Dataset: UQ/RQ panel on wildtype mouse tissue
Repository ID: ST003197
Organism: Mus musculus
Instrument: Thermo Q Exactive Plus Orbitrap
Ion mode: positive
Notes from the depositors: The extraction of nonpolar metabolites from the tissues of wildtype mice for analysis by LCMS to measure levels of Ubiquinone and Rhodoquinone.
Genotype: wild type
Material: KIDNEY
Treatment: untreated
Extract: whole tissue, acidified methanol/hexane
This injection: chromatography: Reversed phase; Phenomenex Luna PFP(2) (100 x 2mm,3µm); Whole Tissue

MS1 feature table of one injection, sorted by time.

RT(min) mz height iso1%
9.74 919.969 2.5e4 -
9.74 805.577 2.5e4 -
9.74 939.955 2.3e4 -
9.74 632.145 2.2e4 -
9.74 693.897 2.1e4 -
9.74 935.946 2.1e4 -
9.74 933.942 1.9e4 -
9.74 812.034 1.9e4 -
9.74 913.512 5.2e4 -
9.74 855.984 4.2e4 -
9.74 915.453 4.1e4 -
9.74 868.986 4.0e4 -
9.74 704.565 3.6e4 -
9.74 835.474 3.4e4 -
9.74 872.990 3.1e4 -
9.74 994.369 3.0e4 -
9.74 796.001 3.0e4 -
9.74 833.970 2.6e4 -
9.74 705.897 2.6e4 -
9.74 614.628 2.5e4 -
9.74 823.966 2.5e4 -
9.74 733.566 2.3e4 -
9.74 782.003 2.2e4 -
9.74 927.960 2.2e4 -
9.74 707.397 2.1e4 -
9.74 630.628 1.9e4 -
9.74 779.994 1.9e4 -
9.75 873.470 6.6e4 56
9.75 851.464 6.5e4 -
9.75 947.514 5.8e4 -
9.75 697.401 5.4e4 -
9.75 814.005 5.4e4 -
9.75 946.518 5.4e4 -
9.75 864.971 5.1e4 -
9.75 845.960 4.2e4 84
9.75 852.956 3.8e4 -
9.75 707.915 3.8e4 47
9.75 807.008 3.7e4 -
9.75 818.014 3.6e4 -
9.75 842.972 3.5e4 -
9.75 814.993 3.5e4 -
9.75 886.977 3.3e4 -
9.75 882.976 2.9e4 -
9.75 871.991 2.7e4 -
9.75 888.982 2.6e4 -
9.75 920.517 2.6e4 -
9.75 920.965 2.6e4 -
9.75 828.978 2.5e4 -
9.75 730.407 2.5e4 -
9.75 603.307 2.5e4 -
9.75 991.412 2.2e4 -
9.75 946.942 2.1e4 -
9.75 688.409 2.0e4 -
9.75 853.467 7.0e4 61
9.75 886.474 7.0e4 -
9.75 911.506 6.4e4 -
9.75 926.496 5.8e4 -
9.75 888.473 5.3e4 -
9.75 841.456 5.1e4 -
9.75 866.971 4.4e4 -
9.75 850.971 3.7e4 -
9.75 878.971 3.6e4 154
9.75 869.967 3.6e4 -
9.75 844.973 3.4e4 -
9.75 836.972 2.7e4 -
9.75 921.953 2.6e4 -
9.75 955.798 2.4e4 -
9.75 632.639 2.4e4 -
9.75 927.508 5.8e4 -
9.75 839.452 4.5e4 75
9.75 905.472 4.4e4 -
9.75 803.473 3.9e4 -
9.75 840.443 3.8e4 -
9.75 931.471 3.5e4 -
9.75 779.430 3.5e4 52
9.75 904.981 3.4e4 -
9.75 882.966 3.0e4 89
9.75 821.957 2.9e4 -
9.75 983.398 2.9e4 -
9.75 791.023 2.4e4 -
9.75 799.030 2.4e4 -
9.75 778.425 2.3e4 -
9.75 852.462 6.1e4 -
9.75 861.967 4.3e4 -
9.75 858.979 4.0e4 -
9.75 856.968 4.0e4 -
9.75 696.506 3.4e4 -
9.75 935.438 3.0e4 -
9.75 808.011 2.9e4 -
9.75 737.579 2.8e4 -
9.75 875.981 2.3e4 -
9.75 916.964 2.1e4 -
9.75 630.636 2.0e4 -
9.75 619.187 1.8e4 -
9.76 792.978 6.8e4 70
9.76 940.449 6.5e4 -
9.76 874.479 6.2e4 55
9.76 891.470 5.8e4 -
9.76 890.470 5.2e4 -
9.76 863.974 3.8e4 -
9.76 919.478 3.6e4 -
9.76 822.598 3.6e4 -
9.76 923.498 3.4e4 -
9.76 816.990 2.9e4 -
9.76 887.985 2.2e4 -
9.76 786.012 2.2e4 -
9.76 782.013 2.1e4 -
9.76 612.867 1.9e4 -
9.76 856.451 7.0e4 -
9.76 879.492 6.3e4 -
9.76 730.571 5.5e4 -
9.76 631.499 5.4e4 -
9.76 817.600 4.6e4 -
9.76 718.537 4.3e4 -
9.76 862.968 4.0e4 -
9.76 843.954 3.6e4 -
9.76 757.565 3.5e4 -
9.76 803.015 3.1e4 -
9.76 880.970 3.1e4 166
9.76 684.393 3.1e4 -
9.76 898.969 3.0e4 -
9.76 914.464 3.0e4 -
9.76 920.499 3.0e4 -
9.76 893.983 3.0e4 -
9.76 841.954 2.9e4 -
9.76 889.966 2.4e4 -
9.76 930.954 2.3e4 -
9.76 699.903 2.2e4 74
9.76 601.350 2.2e4 -
9.76 785.004 2.1e4 -
9.76 776.014 2.0e4 -
9.76 822.969 2.0e4 -
9.76 697.498 1.8e4 -
9.76 900.456 6.3e4 -
9.76 828.566 6.3e4 -
9.76 898.473 5.7e4 -
9.76 883.450 5.4e4 -
9.76 902.477 5.3e4 85
9.76 805.016 5.1e4 -
9.76 816.026 3.0e4 -
9.76 934.525 2.7e4 -
9.76 791.015 2.7e4 -
9.76 763.613 2.6e4 -
9.76 990.401 2.5e4 -
9.76 795.017 2.1e4 -
9.76 886.763 2.0e4 -
9.76 863.456 5.9e4 -
9.76 803.481 3.8e4 -
9.76 833.454 3.3e4 -
9.76 707.907 3.0e4 87
9.76 802.019 2.5e4 -
9.76 900.971 2.2e4 -
9.76 902.976 2.0e4 -
9.77 806.002 3.7e4 -
9.77 853.984 3.4e4 -
9.77 921.512 3.0e4 -
9.77 692.396 2.0e4 -
9.77 759.432 6.9e4 -
9.77 764.237 5.8e4 -
9.77 882.470 5.8e4 -
9.77 906.480 5.6e4 -
9.77 720.579 5.5e4 -
9.77 929.768 4.9e4 -
9.77 755.576 4.8e4 -
9.77 732.553 4.8e4 -
9.77 880.470 4.5e4 -
9.77 917.468 4.5e4 -
9.77 790.024 2.8e4 -
9.77 980.397 2.5e4 -
9.77 683.389 1.9e4 -
9.77 804.543 5.4e4 -
9.77 784.001 4.1e4 -
9.77 791.997 3.7e4 -
9.77 614.373 3.6e4 -
9.77 915.448 3.3e4 -
9.77 949.509 2.8e4 -
9.77 813.029 2.7e4 -
9.77 708.394 2.5e4 -
9.77 819.475 2.3e4 -
9.77 602.199 2.3e4 -
9.77 889.983 2.2e4 -
9.77 829.003 2.1e4 -
9.77 921.494 3.9e4 -
9.77 798.008 3.1e4 -
9.77 968.494 2.8e4 -
9.77 848.987 2.1e4 -
9.78 940.460 6.8e4 -
9.78 795.594 6.8e4 -
9.78 881.457 5.4e4 -
9.78 939.461 5.4e4 -
9.78 876.490 5.3e4 -
9.78 830.568 5.1e4 43
9.78 895.491 4.8e4 -
9.78 619.310 3.9e4 -
9.78 793.988 3.8e4 -
9.78 726.520 3.0e4 -
9.78 765.239 2.9e4 -
9.78 721.588 2.7e4 -
9.78 707.383 2.4e4 -
9.78 764.295 5.8e4 -
9.78 916.453 5.7e4 -
9.78 904.590 4.0e4 -
9.78 604.875 3.3e4 -
9.78 856.982 2.8e4 -
9.78 776.004 2.5e4 -
9.78 719.553 2.1e4 -
9.78 850.462 5.0e4 -
9.78 852.475 4.2e4 -
9.78 831.419 3.7e4 -
9.78 993.404 2.4e4 -
9.78 606.554 2.2e4 -
9.78 913.444 3.3e4 -
9.78 747.601 3.0e4 -
9.78 819.036 2.2e4 -
9.79 890.443 6.2e4 -
9.79 900.441 5.4e4 -
9.79 989.394 3.7e4 -
9.79 927.522 3.3e4 -
9.79 931.456 3.1e4 89
9.79 764.895 2.6e4 -
9.79 816.006 2.3e4 -
9.79 919.477 1.9e4 -
9.79 764.813 6.1e4 51
9.79 906.463 5.4e4 73
9.79 604.534 5.3e4 -
9.79 883.425 4.5e4 -
9.79 991.387 4.2e4 -
9.79 830.416 3.6e4 -
9.79 895.470 3.2e4 -
9.79 828.427 3.0e4 -
9.79 979.402 2.1e4 -
9.79 820.013 1.9e4 -
9.79 917.458 4.8e4 -
9.79 889.567 4.4e4 -
9.79 653.543 3.9e4 -
9.79 791.972 3.2e4 -
9.79 975.400 3.0e4 -
9.79 977.407 2.8e4 -
9.79 696.497 2.6e4 -
9.79 968.466 2.5e4 -
9.79 966.478 2.4e4 -
9.79 919.492 2.3e4 -
9.80 901.446 3.9e4 -
9.80 795.993 1.9e4 -
9.80 861.422 4.7e4 -
9.80 891.455 4.4e4 -
9.80 925.513 4.2e4 -
9.80 819.447 3.6e4 -
9.80 913.428 3.5e4 -
9.80 673.483 2.3e4 42
9.80 948.497 2.2e4 -
9.80 813.011 2.2e4 -
9.80 942.487 6.9e4 -
9.80 875.486 4.2e4 -
9.80 840.576 4.1e4 -
9.80 902.446 3.7e4 -
9.80 853.971 1.8e4 -
9.81 796.599 6.9e4 -
9.81 863.423 5.5e4 -
9.81 950.325 2.0e4 -
9.81 871.469 2.5e4 -
9.81 902.435 3.0e4 -
9.81 721.581 1.9e4 -
9.81 860.441 6.7e4 -
9.81 822.429 5.2e4 -
9.81 840.420 2.8e4 -
9.81 924.498 2.7e4 -
9.81 946.487 2.2e4 -
9.81 841.440 2.0e4 -
9.81 827.464 2.0e4 -
9.82 884.517 6.1e4 -
9.82 829.548 4.1e4 -
9.82 965.498 3.1e4 -
9.82 842.446 4.2e4 -
9.82 878.423 3.4e4 -
9.82 817.580 2.8e4 -
9.82 801.682 2.4e4 -
9.82 983.299 1.9e4 95
9.82 904.441 1.8e4 -
9.82 937.452 5.9e4 -
9.82 929.755 2.6e4 -
9.82 949.314 2.3e4 -
9.82 954.793 2.9e4 -
9.82 791.985 2.5e4 -
9.82 947.495 2.2e4 -
9.83 985.302 1.9e4 -
9.83 838.428 3.9e4 -
9.83 926.515 3.3e4 -
9.83 825.468 2.1e4 -
9.83 946.498 1.9e4 -
9.83 884.558 5.9e4 -
9.83 630.547 5.8e4 -
9.83 924.505 2.9e4 -
9.83 894.478 2.7e4 -
9.83 928.755 4.2e4 -
9.83 876.541 3.1e4 58
9.83 984.293 2.1e4 -
9.84 829.572 4.1e4 -
9.84 913.429 3.0e4 -
9.84 947.321 2.5e4 -
9.84 908.488 3.1e4 -
9.84 797.601 3.1e4 -
9.84 804.566 2.8e4 -
9.84 775.399 2.2e4 -
9.84 805.514 2.0e4 -
9.84 852.428 3.8e4 -
9.84 928.583 2.5e4 -
9.84 879.422 2.2e4 -
9.84 903.573 1.9e4 -
9.84 938.463 3.3e4 -
9.85 878.395 3.9e4 -
9.85 901.551 3.5e4 -
9.85 946.308 3.2e4 -
9.85 839.411 2.7e4 -
9.85 954.331 1.8e4 -
9.85 933.534 1.8e4 -
9.85 901.558 3.2e4 -
9.85 797.581 2.4e4 -
9.85 948.323 2.2e4 -
9.85 893.483 2.1e4 -
9.85 939.475 3.2e4 -
9.85 982.280 3.0e4 -
9.85 877.533 1.9e4 -
9.86 764.636 6.0e4 -
9.86 902.416 3.1e4 -
9.86 878.421 2.7e4 -
9.86 944.320 2.6e4 -
9.86 851.474 3.2e4 -
9.86 853.434 2.3e4 -
9.86 980.305 2.0e4 -
9.87 886.440 3.1e4 -
9.87 765.813 2.5e4 -
9.87 843.459 2.2e4 -
9.87 823.447 1.8e4 -
9.87 764.233 4.0e4 -
9.87 883.429 3.8e4 -
9.87 655.565 2.5e4 33
9.87 914.454 1.8e4 -
9.87 906.463 4.0e4 -
9.87 821.611 3.6e4 43
9.87 933.558 2.2e4 -
9.88 710.512 2.6e4 -
9.88 927.507 2.0e4 -
9.88 916.459 1.8e4 -
9.88 905.579 4.4e4 -
9.88 841.445 1.9e4 -
9.88 795.616 3.8e4 -
9.88 764.293 3.3e4 -
9.88 892.496 2.5e4 56
9.88 831.433 2.3e4 -
9.88 940.484 2.3e4 -
9.89 726.530 1.8e4 -
9.89 803.463 3.4e4 -
9.89 905.614 5.5e4 -
9.90 818.444 6.9e4 -
9.90 830.406 3.7e4 -
9.90 872.464 2.8e4 -
9.90 805.001 2.2e4 -
9.90 746.518 2.8e4 -
9.90 902.433 2.6e4 58
9.90 797.582 2.1e4 -
9.90 861.448 2.0e4 -
9.91 907.471 2.7e4 -
9.91 900.548 4.8e4 -
9.92 804.490 2.7e4 70
9.92 790.233 2.0e4 -
9.92 826.458 1.9e4 -
9.92 847.463 2.5e4 -
9.92 945.485 1.8e4 -
9.93 883.522 5.7e4 -
9.93 821.618 3.4e4 -
9.93 779.577 3.0e4 -
9.93 851.477 2.1e4 -
9.93 822.598 1.9e4 -
9.93 906.457 3.5e4 -
9.93 929.589 2.2e4 -
9.93 965.501 2.1e4 -
9.93 924.491 1.8e4 -
9.93 859.542 4.3e4 -
9.93 885.453 2.7e4 -
9.93 858.538 2.1e4 -
9.93 938.440 2.0e4 -
9.93 913.451 1.9e4 -
9.94 907.481 2.8e4 -
9.94 840.440 2.0e4 -
9.94 861.446 1.9e4 -
9.94 746.607 5.4e4 -
9.94 804.552 2.5e4 -
9.94 797.600 2.5e4 -
9.94 805.543 2.1e4 -
9.94 883.546 6.1e4 -
9.94 876.562 3.6e4 -
9.94 842.455 2.1e4 -
9.94 795.594 3.5e4 -
9.94 850.465 3.0e4 -
9.94 631.558 1.8e4 -
9.95 905.612 5.9e4 -
9.95 886.424 3.0e4 -
9.95 747.597 2.4e4 -
9.95 803.473 3.4e4 -
